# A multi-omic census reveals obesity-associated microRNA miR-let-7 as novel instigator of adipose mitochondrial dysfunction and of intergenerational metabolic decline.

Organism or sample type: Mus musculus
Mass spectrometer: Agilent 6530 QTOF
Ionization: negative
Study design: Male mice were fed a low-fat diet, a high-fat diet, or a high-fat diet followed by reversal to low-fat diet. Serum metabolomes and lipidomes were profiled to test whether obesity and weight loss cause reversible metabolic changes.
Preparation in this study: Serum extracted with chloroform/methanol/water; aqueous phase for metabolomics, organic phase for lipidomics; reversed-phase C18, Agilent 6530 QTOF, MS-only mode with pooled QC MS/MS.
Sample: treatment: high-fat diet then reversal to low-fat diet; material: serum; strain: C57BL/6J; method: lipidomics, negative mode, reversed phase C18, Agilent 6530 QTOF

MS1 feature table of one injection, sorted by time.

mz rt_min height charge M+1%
422.136 0.94 1.5e3 - -
627.016 0.94 1.4e3 - -
340.200 0.94 1.3e3 - -
161.046 0.94 1.3e3 - -
538.306 0.94 1.2e3 - -
551.032 0.94 1.1e3 - -
387.211 0.94 1.1e3 - -
253.032 0.95 3.5e3 - -
101.003 0.95 3.4e3 - -
325.196 0.95 3.3e3 - -
295.226 0.95 3.2e3 - -
335.034 0.95 3.0e3 - -
375.181 0.95 2.7e3 - -
276.991 0.95 2.5e3 - -
150.999 0.95 2.2e3 - -
209.004 0.95 2.2e3 - -
340.126 0.95 1.9e3 - -
509.288 0.95 1.6e3 - -
653.302 0.95 1.6e3 - -
674.411 0.95 1.2e3 - -
388.253 0.95 2.7e3 - -
495.294 0.95 1.6e3 - -
777.493 0.95 1.6e3 1 59
159.977 0.95 1.4e3 - -
538.995 0.95 1.4e3 - -
365.034 0.95 1.3e3 - -
132.867 0.95 1.1e3 - -
382.015 0.95 1.1e3 - -
339.200 0.96 3.5e3 - -
742.354 0.96 3.3e3 1 45
753.190 0.96 2.9e3 - -
499.264 0.96 1.5e3 - -
336.183 0.97 2.5e3 - -
570.321 0.97 2.5e3 - -
450.262 0.97 2.4e3 - -
155.002 0.97 2.2e3 - -
555.322 0.97 1.9e3 - -
818.336 0.97 1.8e3 1 47
1071.661 0.97 1.6e3 - -
900.340 0.97 1.3e3 - -
